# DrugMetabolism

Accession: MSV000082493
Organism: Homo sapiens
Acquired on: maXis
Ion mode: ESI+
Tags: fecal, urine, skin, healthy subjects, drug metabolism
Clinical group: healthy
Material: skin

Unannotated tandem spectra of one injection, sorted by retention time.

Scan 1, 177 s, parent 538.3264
(477.243 2825) | (243.151 2247) | (221.137 4753) | (199.124 2714) | (177.111 7483) |
(155.099 3916) | (133.083 10000) | (102.062 2473) | (89.055 2986) | (87.039 2505)

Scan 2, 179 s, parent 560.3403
(351.214 5642) | (351.179 8207) | (349.163 4103) | (335.189 3303) | (305.134 3654) |
(243.153 3175) | (199.123 3943) | (177.111 10000) | (133.083 7596) | (89.055 9427)

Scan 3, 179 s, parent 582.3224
(582.321 10000) | (579.280 1478) | (265.165 968) | (221.138 2069) | (199.123 1866) |
(177.110 4192) | (155.099 1531) | (133.082 3914) | (124.078 1154) | (89.054 3201)

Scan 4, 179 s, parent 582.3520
(580.353 1788) | (579.321 2265) | (579.285 2514) | (243.148 2493) | (221.139 3293) |
(199.123 2958) | (177.111 5537) | (155.097 3143) | (133.083 10000) | (89.055 4702)

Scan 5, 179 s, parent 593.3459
(591.312 2712) | (351.178 7197) | (349.158 2668) | (273.075 3152) | (232.129 4070) |
(210.114 4990) | (177.109 4880) | (166.087 3699) | (133.083 10000) | (89.055 4902)

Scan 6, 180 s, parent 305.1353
(305.137 10000) | (303.164 340) | (303.123 563) | (295.146 212) | (227.143 229) |
(209.096 223) | (155.080 217) | (151.035 362) | (137.054 273) | (125.095 295)

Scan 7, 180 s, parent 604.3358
(604.333 10000) | (601.839 698) | (601.331 1063) | (349.163 675) | (335.184 748) |
(323.151 658) | (321.170 759) | (177.109 1316) | (133.081 1288) | (89.054 1069)

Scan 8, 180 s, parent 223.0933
(223.093 10000) | (207.137 392) | (205.119 490) | (201.050 189) | (177.113 219) |
(176.107 310) | (165.129 219) | (150.057 215) | (123.077 185) | (99.039 310)

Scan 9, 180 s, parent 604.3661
(337.100 3046) | (305.136 3415) | (277.103 3107) | (243.152 2842) | (221.139 4703) |
(199.127 2882) | (177.110 8895) | (155.095 2700) | (133.082 9958) | (89.054 10000)

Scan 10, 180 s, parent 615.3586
(613.359 10000) | (612.333 3591) | (417.156 4336) | (276.155 3430) | (188.103 4414) |
(167.068 4626) | (166.086 4043) | (144.074 5747) | (133.082 8750) | (89.054 4788)

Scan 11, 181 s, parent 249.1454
(249.145 10000) | (247.047 386) | (236.088 374) | (227.134 386) | (207.134 398) |
(161.133 422) | (145.103 422) | (123.079 386) | (105.041 386) | (95.046 374)

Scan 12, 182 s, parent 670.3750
(670.375 10000) | (668.391 776) | (667.885 1008) | (667.366 923) | (659.402 324) |
(351.180 296) | (337.104 304) | (305.133 328) | (144.077 436) | (89.054 292)

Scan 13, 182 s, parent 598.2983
(598.303 10000) | (596.342 1421) | (595.340 3342) | (361.178 806) | (308.173 1081) |
(307.168 3716) | (295.155 815) | (283.156 1388) | (184.072 8862) | (133.045 1081)

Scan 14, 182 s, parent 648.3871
(407.197 3205) | (365.189 5832) | (351.215 3398) | (337.106 10000) | (305.133 6283) |
(221.136 3078) | (177.109 5000) | (155.095 3717) | (133.082 8078) | (89.054 6283)

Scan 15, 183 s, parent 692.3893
(692.387 10000) | (690.404 557) | (689.914 1340) | (689.369 1002) | (365.190 629) |
(351.212 576) | (210.112 455) | (166.093 668) | (165.090 1224) | (133.083 440)

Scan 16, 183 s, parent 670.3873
(667.901 3404) | (667.870 3827) | (667.358 8038) | (365.197 3684) | (243.155 3966) |
(221.138 6739) | (177.112 4773) | (133.083 10000) | (131.062 3509) | (124.075 4211)

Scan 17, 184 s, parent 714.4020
(714.401 10000) | (712.407 452) | (711.925 806) | (711.387 763) | (425.220 330) |
(407.204 325) | (399.194 344) | (383.206 316) | (365.190 462) | (351.207 363)

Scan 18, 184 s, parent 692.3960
(692.388 10000) | (381.188 1311) | (379.211 1266) | (367.224 1300) | (351.177 1710) |
(349.157 1403) | (177.109 1836) | (165.089 1368) | (155.099 1357) | (133.083 1505)

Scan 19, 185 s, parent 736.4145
(736.416 10000) | (734.434 553) | (733.920 989) | (407.202 848) | (391.205 619) |
(391.175 492) | (365.190 384) | (337.105 347) | (309.162 384) | (133.083 403)

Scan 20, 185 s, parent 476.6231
(461.237 2052) | (223.097 1838) | (221.138 2203) | (177.113 4363) | (155.098 3540) |
(133.083 10000) | (124.078 4468) | (102.064 3252) | (89.054 6626) | (87.038 2568)

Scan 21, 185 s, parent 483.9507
(482.255 6841) | (481.923 3819) | (481.264 10000) | (463.238 3421) | (221.138 3078) |
(177.112 5698) | (166.088 4501) | (144.076 5016) | (133.083 7492) | (89.055 5929)

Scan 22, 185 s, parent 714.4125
(712.425 4411) | (711.930 4719) | (711.390 10000) | (399.195 4359) | (391.210 5746) |
(391.171 4359) | (383.202 4309) | (381.194 5333) | (177.109 4975) | (133.083 9130)

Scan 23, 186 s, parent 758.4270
(758.428 10000) | (756.444 843) | (755.948 791) | (755.415 701) | (433.217 388) |
(405.190 412) | (391.208 478) | (377.197 379) | (337.102 440) | (133.082 706)

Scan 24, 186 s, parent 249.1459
(249.145 10000) | (223.106 149) | (191.106 238) | (189.172 174) | (181.088 149) |
(157.100 154) | (147.119 149) | (125.037 164) | (110.101 139) | (95.045 179)

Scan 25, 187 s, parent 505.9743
(249.144 2659) | (221.136 3206) | (199.125 2300) | (177.114 4705) | (155.095 4578) |
(146.091 4387) | (133.082 10000) | (124.077 5737) | (89.055 5737) | (80.051 2869)

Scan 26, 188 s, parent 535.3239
(533.297 5822) | (533.266 4465) | (221.137 3609) | (199.127 2296) | (177.111 7594) |
(155.098 5930) | (146.090 2801) | (133.083 10000) | (102.063 4968) | (89.055 7111)

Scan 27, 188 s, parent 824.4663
(824.464 10000) | (822.482 1023) | (465.233 1050) | (451.266 983) | (439.235 1023) |
(437.250 2556) | (407.206 1481) | (367.210 1010) | (193.118 969) | (177.111 1682)

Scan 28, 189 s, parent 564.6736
(337.103 3411) | (221.138 4194) | (199.125 3457) | (177.110 8955) | (155.095 5562) |
(146.091 4746) | (144.073 3025) | (133.082 10000) | (124.077 4470) | (89.054 8755)

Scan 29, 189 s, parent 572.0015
(570.321 3206) | (569.331 5889) | (221.139 3796) | (188.104 3728) | (177.110 7407) |
(166.089 4932) | (146.092 4182) | (144.075 4773) | (133.082 10000) | (89.054 4841)

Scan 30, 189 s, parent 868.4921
(868.492 10000) | (866.514 933) | (866.013 812) | (465.255 979) | (453.275 702) |
(437.219 895) | (435.242 693) | (417.150 720) | (209.080 711) | (167.067 674)

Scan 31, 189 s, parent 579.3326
(577.339 5493) | (199.124 2355) | (188.101 2476) | (177.110 9346) | (155.098 3274) |
(146.091 2861) | (144.074 2078) | (133.082 10000) | (102.062 3008) | (89.054 6821)

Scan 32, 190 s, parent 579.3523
(579.347 7017) | (577.333 4460) | (221.138 5127) | (199.124 5718) | (177.111 10000) |
(155.097 3477) | (133.083 9404) | (124.077 3687) | (102.064 3284) | (89.055 4285)

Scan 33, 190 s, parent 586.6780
(583.327 3047) | (232.126 2559) | (221.136 2715) | (188.101 3770) | (177.110 10000) |
(166.089 3320) | (146.092 2891) | (144.075 3789) | (133.082 5195) | (89.054 5039)

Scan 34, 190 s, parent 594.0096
(591.309 3728) | (221.139 3877) | (199.123 2384) | (177.110 7349) | (155.097 4231) |
(146.093 3154) | (133.083 10000) | (124.079 2708) | (89.055 7041) | (87.039 1902)

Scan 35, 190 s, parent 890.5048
(890.502 10000) | (888.518 918) | (503.217 592) | (483.260 701) | (449.255 641) |
(449.223 632) | (447.195 662) | (435.237 1125) | (133.084 839) | (89.054 809)

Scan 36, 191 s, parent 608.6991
(265.162 1655) | (221.138 4290) | (199.124 2888) | (177.110 6338) | (155.097 3752) |
(146.092 2256) | (133.083 10000) | (124.079 2065) | (102.064 1395) | (89.055 6499)

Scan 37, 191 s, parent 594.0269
(592.318 3087) | (591.291 3442) | (417.157 2816) | (199.124 4755) | (177.110 7015) |
(155.098 3576) | (133.084 10000) | (124.078 2699) | (102.063 2294) | (89.056 5212)

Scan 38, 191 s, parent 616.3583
(614.335 4605) | (613.347 6790) | (232.129 2924) | (210.117 4070) | (188.103 3384) |
(177.111 7457) | (155.097 3053) | (144.073 5978) | (133.083 10000) | (89.056 3104)

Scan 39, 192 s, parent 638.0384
(635.333 2406) | (221.137 5386) | (199.125 2720) | (177.110 9111) | (155.097 4277) |
(146.091 3149) | (133.083 10000) | (124.078 4102) | (102.063 3044) | (89.055 6797)

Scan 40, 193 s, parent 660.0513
(658.030 2703) | (351.212 10000) | (349.195 2587) | (349.160 3403) | (335.185 3334) |
(188.103 3007) | (177.111 7223) | (144.073 2844) | (133.083 7530) | (89.055 3403)

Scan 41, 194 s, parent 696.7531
(693.374 2351) | (352.220 2947) | (351.214 7808) | (335.183 3230) | (315.157 2477) |
(203.132 2507) | (177.109 10000) | (133.084 8623) | (124.076 3823) | (89.054 5737)

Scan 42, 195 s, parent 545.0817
(337.106 2979) | (335.183 3716) | (177.112 6431) | (155.098 3765) | (146.090 3171) |
(133.083 10000) | (124.077 3438) | (102.063 2264) | (89.055 6284) | (80.049 2664)

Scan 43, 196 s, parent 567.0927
(565.365 4399) | (565.305 2581) | (221.138 3066) | (199.124 2534) | (177.109 5479) |
(155.096 2791) | (133.083 10000) | (124.077 3867) | (102.063 3503) | (89.055 7993)

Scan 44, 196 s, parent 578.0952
(199.125 2729) | (177.110 7373) | (168.105 2639) | (155.096 4917) | (146.092 3250) |
(133.082 10000) | (124.077 4805) | (102.063 3743) | (89.055 6670) | (80.048 2666)

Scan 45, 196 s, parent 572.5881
(569.327 2113) | (221.139 2042) | (188.101 2465) | (177.110 5732) | (155.096 2057) |
(144.076 2085) | (133.083 10000) | (124.078 2690) | (102.062 2944) | (89.055 4521)

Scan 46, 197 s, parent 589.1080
(221.138 3635) | (177.110 6929) | (168.105 2258) | (155.098 4204) | (146.091 3269) |
(133.083 10000) | (124.077 4565) | (102.063 3079) | (89.054 6064) | (80.050 2544)

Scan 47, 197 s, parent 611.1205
(609.327 3091) | (221.138 2922) | (199.124 2317) | (177.111 7261) | (155.097 2771) |
(146.092 3386) | (133.083 10000) | (124.077 4338) | (102.064 2448) | (89.054 5752)

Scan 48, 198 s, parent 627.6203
(625.322 3347) | (624.035 3154) | (188.102 4771) | (177.110 7993) | (155.095 4246) |
(144.073 3594) | (133.083 10000) | (124.077 3374) | (102.063 3193) | (89.055 6636)

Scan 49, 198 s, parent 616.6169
(539.995 3350) | (177.109 10000) | (166.087 5098) | (155.101 3179) | (146.093 2795) |
(144.076 3779) | (133.081 7588) | (124.077 2827) | (89.055 7451) | (80.049 2949)

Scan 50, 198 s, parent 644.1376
(221.136 4041) | (199.124 2666) | (177.112 8662) | (155.097 3491) | (146.092 2771) |
(133.083 10000) | (124.078 3694) | (102.063 2417) | (89.055 6704) | (87.039 2371)

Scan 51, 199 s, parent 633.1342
(265.161 1218) | (221.138 3035) | (199.123 2319) | (177.110 6328) | (168.107 2164) |
(155.096 2610) | (146.091 1130) | (133.082 10000) | (124.077 4319) | (89.054 6357)

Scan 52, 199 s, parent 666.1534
(243.150 2664) | (221.136 4514) | (199.125 2162) | (177.110 10000) | (155.096 3113) |
(146.092 3516) | (133.083 8872) | (124.077 2412) | (102.064 3159) | (89.055 6294)

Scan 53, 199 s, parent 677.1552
(221.137 4253) | (199.124 3113) | (177.110 5771) | (168.104 1724) | (155.095 1598) |
(133.083 10000) | (124.078 4023) | (117.087 1605) | (102.063 2307) | (89.056 5820)

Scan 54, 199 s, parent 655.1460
(653.362 4019) | (653.311 3469) | (652.381 2917) | (221.136 3274) | (177.110 10000) |
(155.095 4116) | (146.091 3955) | (133.083 9985) | (124.076 4182) | (89.055 8735)

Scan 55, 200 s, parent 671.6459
(669.388 2991) | (254.140 2847) | (243.148 3420) | (221.139 4163) | (210.119 2798) |
(188.100 2991) | (177.110 9834) | (155.098 3853) | (133.083 10000) | (89.055 4832)

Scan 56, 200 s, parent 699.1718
(265.164 2776) | (221.138 2986) | (177.110 8374) | (166.087 2073) | (155.099 2400) |
(146.091 2834) | (133.082 10000) | (124.076 3911) | (102.064 1932) | (89.055 5083)

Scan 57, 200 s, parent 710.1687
(243.151 4102) | (232.128 2756) | (221.138 5986) | (199.126 2881) | (177.110 10000) |
(155.096 4033) | (146.090 2769) | (133.083 8701) | (124.078 5649) | (89.055 8823)

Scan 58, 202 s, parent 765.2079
(265.162 3689) | (243.149 3591) | (221.137 7124) | (177.109 7417) | (168.104 2350) |
(166.088 2324) | (155.094 2903) | (133.083 10000) | (124.076 3296) | (89.054 4465)

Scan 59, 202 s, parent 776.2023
(776.194 7070) | (774.690 2424) | (443.195 4324) | (265.164 3828) | (243.150 3203) |
(221.138 3857) | (199.122 3374) | (177.112 7979) | (133.082 10000) | (89.054 4707)

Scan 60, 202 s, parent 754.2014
(428.235 1754) | (427.224 5264) | (243.151 2488) | (221.139 2419) | (177.112 4258) |
(168.103 2607) | (133.082 10000) | (124.078 1908) | (89.054 4873) | (87.040 1942)

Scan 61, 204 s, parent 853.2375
(853.232 10000) | (265.165 2040) | (221.138 3156) | (199.123 2746) | (188.100 1789) |
(177.111 6077) | (166.087 2018) | (146.091 2410) | (133.083 6247) | (89.055 4608)

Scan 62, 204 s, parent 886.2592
(886.254 10000) | (883.783 1368) | (265.162 1813) | (243.151 1129) | (221.139 2025) |
(199.125 1235) | (177.111 4648) | (166.088 1069) | (133.082 4216) | (89.054 1573)

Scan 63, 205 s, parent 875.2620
(873.756 2766) | (265.165 3300) | (254.140 2292) | (221.134 3457) | (177.109 8297) |
(146.091 2687) | (133.083 10000) | (124.078 2213) | (89.055 6577) | (87.038 2725)

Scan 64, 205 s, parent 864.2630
(862.751 2946) | (265.167 3237) | (221.137 4323) | (188.102 4371) | (177.111 10000) |
(166.084 2946) | (146.091 4056) | (144.076 2851) | (133.083 8311) | (89.056 7702)

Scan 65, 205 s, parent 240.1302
(164.076 822) | (163.073 10000) | (117.087 1254) | (105.029 2059)

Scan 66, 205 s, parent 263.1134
(263.116 2378) | (261.109 10000)

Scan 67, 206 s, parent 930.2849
(930.277 10000) | (928.783 1644) | (471.180 1230) | (455.227 1722) | (243.151 1644) |
(221.137 2718) | (190.117 1420) | (177.111 1275) | (133.083 3679) | (89.055 2316)

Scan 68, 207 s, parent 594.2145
(221.138 2217) | (199.124 1823) | (177.110 5337) | (168.105 1677) | (155.097 2217) |
(146.091 3198) | (133.083 10000) | (124.077 5205) | (102.063 4109) | (89.055 5859)

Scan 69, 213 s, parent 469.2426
(469.241 10000) | (467.259 9067) | (467.228 7329) | (466.255 2000) | (261.111 1851) |
(259.094 1495) | (233.080 1589) | (227.126 1533) | (165.088 1552) | (99.037 1439)

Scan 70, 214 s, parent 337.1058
(337.106 10000) | (335.218 430) | (335.184 775) | (335.147 265) | (319.193 320) |
(221.118 220) | (209.117 270) | (181.119 235) | (162.059 185) | (156.074 310)

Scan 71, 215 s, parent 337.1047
(337.104 10000) | (335.221 623) | (335.182 2024) | (319.218 367) | (319.195 256) |
(282.118 176) | (158.058 218) | (151.115 165) | (149.056 213) | (146.128 160)

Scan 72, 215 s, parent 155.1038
(155.105 3333) | (137.092 3352) | (131.948 623) | (127.109 879) | (121.030 568) |
(109.096 10000) | (109.061 769) | (95.083 641) | (85.057 641) | (83.044 494)

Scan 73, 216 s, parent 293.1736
(293.172 10000) | (291.158 1361) | (280.142 1335) | (277.214 2042) | (277.182 3430) |
(275.189 1361) | (209.114 4214) | (184.111 1388) | (165.124 1388) | (123.037 1675)

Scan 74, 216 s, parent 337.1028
(337.105 10000) | (335.181 3958) | (295.155 195) | (277.178 230) | (201.051 200) |
(193.120 220) | (187.062 210) | (185.129 200) | (177.094 205) | (151.110 336)

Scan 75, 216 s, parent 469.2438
(469.240 10000) | (467.260 3699) | (466.283 505) | (466.251 667) | (265.137 589) |
(261.104 920) | (233.117 486) | (227.131 486) | (183.102 531) | (99.078 505)

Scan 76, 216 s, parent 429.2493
(427.262 4880) | (427.225 8322) | (411.237 10000) | (409.252 7521) | (396.292 4880) |
(391.252 5360) | (253.139 5278) | (149.057 6798) | (113.053 4722) | (109.060 4799)

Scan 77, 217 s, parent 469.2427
(469.240 10000) | (467.295 1647) | (467.258 2917) | (466.278 1091) | (466.242 1749) |
(451.227 621) | (433.260 696) | (227.120 677) | (183.100 912) | (127.072 724)

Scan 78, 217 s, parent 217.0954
(217.096 10000) | (215.025 663) | (203.100 682) | (198.111 625) | (195.071 606) |
(193.095 1099) | (193.079 890) | (171.111 682) | (148.045 625) | (132.038 701)

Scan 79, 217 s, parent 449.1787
(449.179 10000) | (447.277 1498) | (447.234 4241) | (446.227 615) | (429.248 1708) |
(411.238 825) | (351.213 637) | (333.094 825) | (291.154 579) | (241.138 738)

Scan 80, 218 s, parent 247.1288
(247.131 10000) | (243.125 920) | (234.095 920) | (229.133 1111) | (228.085 1111) |
(226.141 825) | (213.099 730) | (197.069 1111) | (194.103 730) | (155.082 952)

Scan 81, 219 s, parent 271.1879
(271.187 10000) | (255.158 1223) | (252.207 553) | (238.193 640) | (235.184 597) |
(229.106 597) | (217.091 582) | (197.010 597) | (111.112 582) | (95.080 714)

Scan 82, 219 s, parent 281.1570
(239.104 4656) | (225.088 4433) | (213.089 2698) | (212.075 2698) | (211.077 10000) |
(199.071 3471) | (187.110 3443) | (133.063 5839) | (108.049 1928) | (107.044 4324)

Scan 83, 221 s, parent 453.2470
(453.247 10000) | (451.262 5654) | (450.256 538) | (433.260 968) | (351.216 511) |
(291.163 443) | (265.142 464) | (209.117 840) | (183.101 840) | (125.094 571)

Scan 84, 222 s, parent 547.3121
(545.310 6799) | (545.275 8651) | (529.298 10000) | (511.285 6270) | (401.217 6772) |
(373.219 7249) | (359.209 4841) | (355.216 4074) | (337.104 5688) | (213.110 5767)

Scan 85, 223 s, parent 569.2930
(569.295 10000) | (567.351 1694) | (567.311 2771) | (566.374 3760) | (555.277 467) |
(551.305 446) | (409.217 473) | (409.183 409) | (195.105 414) | (183.099 568)

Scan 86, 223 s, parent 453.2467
(453.246 10000) | (451.268 2981) | (450.252 250) | (415.245 276) | (333.194 209) |
(227.127 326) | (209.115 216) | (183.099 182) | (133.099 253) | (109.094 182)

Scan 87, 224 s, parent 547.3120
(547.318 10000) | (545.352 5555) | (545.275 8078) | (529.305 6505) | (511.294 3495) |
(373.220 3334) | (341.201 6178) | (337.105 3658) | (245.137 4146) | (199.094 3143)

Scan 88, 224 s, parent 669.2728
(669.273 10000) | (667.333 2632) | (666.365 498) | (610.253 900) | (609.251 2632) |
(549.229 742) | (354.098 675) | (353.100 1447) | (337.104 1903) | (227.141 645)

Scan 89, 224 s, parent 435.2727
(435.273 10000) | (433.256 1880) | (432.243 166) | (417.268 249) | (415.243 232) |
(263.164 145) | (249.146 143) | (189.111 188) | (165.085 162) | (125.093 176)

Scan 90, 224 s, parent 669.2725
(669.274 10000) | (667.405 1105) | (667.334 3149) | (666.399 1079) | (610.257 1553) |
(609.243 1281) | (354.104 737) | (353.199 877) | (353.105 1053) | (339.203 842)

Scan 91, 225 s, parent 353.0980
(353.099 10000) | (351.216 5513) | (351.183 3989) | (351.145 1912) | (333.199 2189) |
(320.262 1469) | (167.108 2522) | (151.111 1163) | (143.105 1469) | (121.059 1329)

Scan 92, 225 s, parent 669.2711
(669.276 10000) | (667.382 1315) | (667.330 2478) | (666.412 640) | (666.354 1146) |
(609.248 2335) | (549.228 986) | (489.194 586) | (227.164 604) | (227.131 595)

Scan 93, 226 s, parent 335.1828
(335.183 10000) | (333.204 397) | (279.228 363) | (242.844 159) | (241.120 136) |
(233.119 147) | (215.152 136) | (194.116 144) | (127.111 197) | (105.031 163)

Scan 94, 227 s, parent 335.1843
(335.183 10000) | (333.204 1752) | (333.164 1229) | (297.238 435) | (280.241 513) |
(279.230 775) | (237.098 571) | (219.101 378) | (192.112 465) | (177.086 445)

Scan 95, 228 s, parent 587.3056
(585.306 6880) | (584.312 5386) | (570.306 5430) | (569.291 10000) | (413.220 2285) |
(399.211 2693) | (383.207 4470) | (245.137 3899) | (227.129 4734) | (213.111 2939)

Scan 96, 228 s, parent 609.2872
(609.288 10000) | (607.341 2986) | (607.308 2922) | (606.324 920) | (435.201 906) |
(423.208 900) | (349.200 506) | (338.107 836) | (337.108 1433) | (251.125 541)

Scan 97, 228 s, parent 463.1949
(463.195 10000) | (461.288 1145) | (461.251 2037) | (460.346 506) | (460.246 632) |
(447.274 393) | (321.136 380) | (232.142 459) | (197.120 439) | (147.116 413)

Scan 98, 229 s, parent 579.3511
(579.349 9375) | (577.332 10000) | (577.262 1156) | (576.312 1003) | (543.318 876) |
(521.305 925) | (437.222 712) | (373.225 815) | (363.215 748) | (245.139 779)

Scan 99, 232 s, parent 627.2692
(627.268 10000) | (625.325 5503) | (625.241 1664) | (624.371 2615) | (624.308 2198) |
(624.033 7188) | (457.184 1664) | (453.179 1763) | (439.165 2100) | (227.127 1821)

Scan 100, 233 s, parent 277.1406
(277.142 10000) | (275.271 457) | (237.145 623) | (211.202 498) | (195.094 526) |
(177.129 429) | (161.128 457) | (137.126 429) | (95.045 623) | (79.048 443)
